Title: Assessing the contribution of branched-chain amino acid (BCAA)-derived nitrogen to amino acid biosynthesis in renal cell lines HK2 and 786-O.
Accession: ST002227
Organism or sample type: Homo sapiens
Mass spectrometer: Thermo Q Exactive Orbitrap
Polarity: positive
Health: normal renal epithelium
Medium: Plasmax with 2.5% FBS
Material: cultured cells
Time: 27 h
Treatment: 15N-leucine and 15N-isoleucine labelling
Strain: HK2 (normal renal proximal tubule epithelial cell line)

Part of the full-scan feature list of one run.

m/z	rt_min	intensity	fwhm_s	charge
144.982	0.87	9.0e6	118	-
146.980	0.89	4.1e6	347	-
234.076	1.33	5.5e6	6	1
339.288	1.35	1.5e6	6	1
492.322	1.37	1.4e6	6	1
748.523	1.41	3.3e6	9	1
724.524	1.41	2.7e6	10	1
742.534	1.41	1.3e6	9	1
744.550	1.43	8.2e6	12	1
718.534	1.43	4.2e6	13	1
716.519	1.43	2.5e6	10	1
536.164	1.43	1.4e6	10	1
554.174	1.43	1.4e6	9	1
391.283	1.45	1.4e8	12	1
149.023	1.45	1.7e7	13	1
746.601	1.45	5.4e6	12	1
744.586	1.45	4.6e6	12	1
413.264	1.45	4.1e6	35	1
190.049	1.45	3.4e6	13	1
494.346	1.45	2.3e6	13	1
719.464	1.45	1.3e6	9	2
675.437	1.45	1.3e6	9	2
480.156	1.45	1.2e6	8	1
732.550	1.47	7.9e7	12	1
730.535	1.47	1.6e7	12	1
746.565	1.47	1.1e7	12	1
706.535	1.47	1.0e7	10	1
279.158	1.47	4.4e6	13	1
718.571	1.47	2.8e6	10	1
81.394	1.47	2.0e6	8	-
81.393	1.47	1.8e6	10	-
389.111	1.47	1.6e6	10	1
716.555	1.47	1.4e6	12	1
704.520	1.49	6.1e6	10	1
359.163	1.49	1.9e6	12	1
394.315	1.49	1.6e6	9	1
678.504	1.49	1.4e6	10	1
703.572	1.52	1.7e7	12	1
701.555	1.52	2.0e6	10	1
350.289	1.52	1.8e6	10	1
676.451	1.52	1.2e6	9	1
414.283	1.54	6.3e6	10	1
675.541	1.54	2.1e6	12	1
329.152	1.54	1.9e6	16	1
650.436	1.54	1.7e6	10	1
327.077	1.54	1.3e6	13	1
345.184	1.56	2.8e6	23	1
606.368	1.56	1.9e6	10	2
397.257	1.56	1.8e6	10	1
628.380	1.56	1.5e6	10	2
401.260	1.56	1.5e6	9	2
650.393	1.56	1.4e6	9	2
419.239	1.56	1.3e6	14	1
672.406	1.56	1.2e6	10	2
652.409	1.58	5.2e6	9	1
696.435	1.58	3.6e6	9	1
183.077	1.58	2.5e6	9	-
341.195	1.58	2.4e6	13	1
740.460	1.58	1.8e6	10	1
692.404	1.58	1.7e6	10	1
584.354	1.58	1.7e6	9	2
379.247	1.58	1.7e6	10	2
562.341	1.58	1.7e6	10	2
540.328	1.58	1.5e6	10	2
357.234	1.58	1.3e6	9	2
608.383	1.60	6.6e6	9	1
648.377	1.60	2.1e6	9	1
518.316	1.60	1.3e6	12	2
520.331	1.63	8.8e6	8	1
564.357	1.63	8.3e6	9	1
522.353	1.63	4.3e6	10	1
560.325	1.63	3.0e6	9	1
604.351	1.63	2.6e6	9	1
434.338	1.63	2.3e6	9	1
284.169	1.63	1.6e6	6	-
294.153	1.63	1.5e6	8	-
328.195	1.63	1.5e6	9	-
480.343	1.63	1.2e6	10	1
476.305	1.65	7.8e6	8	1
432.279	1.65	7.3e6	8	1
496.338	1.65	4.6e6	9	1
315.173	1.65	4.2e6	32	-
516.300	1.65	2.9e6	9	1
466.327	1.65	1.2e6	10	1
388.253	1.67	5.9e6	8	1
190.089	1.67	5.7e6	6	-
472.274	1.67	2.9e6	8	1
247.110	1.67	1.4e6	6	-
428.247	1.69	2.7e6	8	-
300.201	1.71	7.6e6	7	1
344.227	1.71	6.9e6	6	1
283.174	1.71	3.2e6	7	1
343.294	1.71	2.8e6	6	1
384.221	1.71	2.2e6	7	1
176.073	1.73	3.0e7	5	1
239.148	1.73	8.7e6	6	1
233.095	1.73	8.4e6	5	1
256.174	1.73	3.5e6	6	-
314.180	1.73	3.5e6	8	1
270.154	1.73	2.8e6	6	1
358.206	1.73	2.4e6	9	1
253.127	1.73	2.2e6	6	-
402.232	1.73	1.7e6	10	1
162.058	1.75	2.4e7	5	1
219.079	1.75	9.4e6	5	1
195.122	1.75	4.6e6	6	1
213.073	1.75	2.1e6	6	-
209.101	1.75	1.6e6	6	-
261.120	1.75	1.4e6	8	-
191.091	1.75	1.3e6	8	-
145.031	1.75	1.3e6	5	-
192.068	1.75	1.2e6	5	-
185.096	1.78	3.8e7	8	1
110.065	1.78	2.6e7	8	1
123.096	1.78	6.8e6	8	1
205.063	1.78	2.3e6	8	-
184.090	1.78	1.6e6	8	-
207.078	1.78	1.5e6	6	-
139.017	1.78	1.2e6	6	-
109.058	1.78	1.2e6	6	-
171.112	1.82	1.3e7	22	1
148.042	1.82	2.7e6	8	-
311.178	1.82	2.2e6	36	-
216.066	1.82	1.9e6	22	-
220.117	1.84	5.5e7	9	1
242.099	1.84	1.2e7	9	1
104.070	1.84	1.0e7	24	1
190.107	1.84	9.0e6	17	1
250.050	1.86	1.4e6	23	1
212.094	1.88	4.5e7	23	1
194.084	1.88	7.7e6	23	1
369.350	1.88	5.4e6	18	1
232.153	1.90	2.1e7	8	1
234.076	1.90	1.1e7	20	1
141.113	1.92	2.2e6	26	1
139.017	1.92	1.3e6	18	-
146.165	1.92	1.3e6	18	1
111.066	1.95	2.1e6	38	-
300.288	2.03	1.3e6	31	1
114.091	2.12	4.8e6	36	1
326.377	2.14	2.6e6	20	1
128.953	2.35	1.5e6	48	-
233.914	2.56	1.7e6	20	-
235.912	2.58	1.5e6	20	1
233.095	2.60	2.9e6	6	-
83.060	2.60	2.2e6	102	-
162.058	2.62	2.6e7	5	1
239.138	2.62	1.4e7	6	1
219.079	2.62	1.3e7	5	1
261.120	2.62	7.4e6	5	1
124.086	2.62	5.4e6	8	1
229.060	2.62	2.7e6	6	1
413.149	2.62	2.5e6	4	-
355.062	2.62	2.3e6	6	1
314.180	2.62	1.7e6	6	1
229.154	2.62	1.4e6	5	-
145.031	2.62	1.3e6	5	-
192.068	2.62	1.2e6	5	-
185.096	2.64	6.4e7	6	1
326.377	2.64	4.2e7	5	1
110.064	2.64	4.0e7	6	1
123.096	2.64	1.1e7	6	1
148.042	2.64	8.9e6	5	1
205.063	2.64	7.3e6	5	1
123.055	2.64	4.7e6	5	1
298.096	2.64	4.2e6	5	1
101.071	2.64	3.5e6	8	-
184.090	2.64	2.5e6	6	-
209.101	2.64	2.3e6	6	1
207.078	2.64	1.9e6	5	1
158.153	2.64	1.8e6	6	-
270.154	2.64	1.7e6	5	1
253.127	2.64	1.6e6	5	-
109.058	2.64	1.5e6	6	-
167.086	2.64	1.3e6	6	1
167.092	2.64	1.2e6	6	-
332.330	2.66	9.7e6	13	1
118.086	2.66	7.2e6	9	1
271.074	2.66	3.5e6	6	1
146.026	2.66	3.2e6	6	-
342.371	2.66	1.3e6	13	1
246.169	2.68	3.5e6	8	1
234.076	2.71	2.7e6	40	-
83.060	2.81	2.1e6	9	-
111.116	2.81	1.2e6	14	-
104.070	2.83	4.3e6	50	-
191.048	2.83	1.8e6	17	1
304.298	2.86	1.4e7	22	1
242.099	2.88	1.9e7	17	1
220.117	2.90	9.0e7	17	1
232.153	2.90	7.5e7	10	1
202.107	2.90	1.7e6	16	-
245.094	3.07	1.4e6	17	1
268.103	3.12	1.9e6	12	1
128.953	3.25	1.3e6	182	-
124.086	3.38	2.0e6	42	-
114.066	3.40	1.6e8	6	1
111.116	3.40	1.3e6	64	-
218.138	3.42	3.4e7	14	1
227.124	3.44	1.1e7	10	1
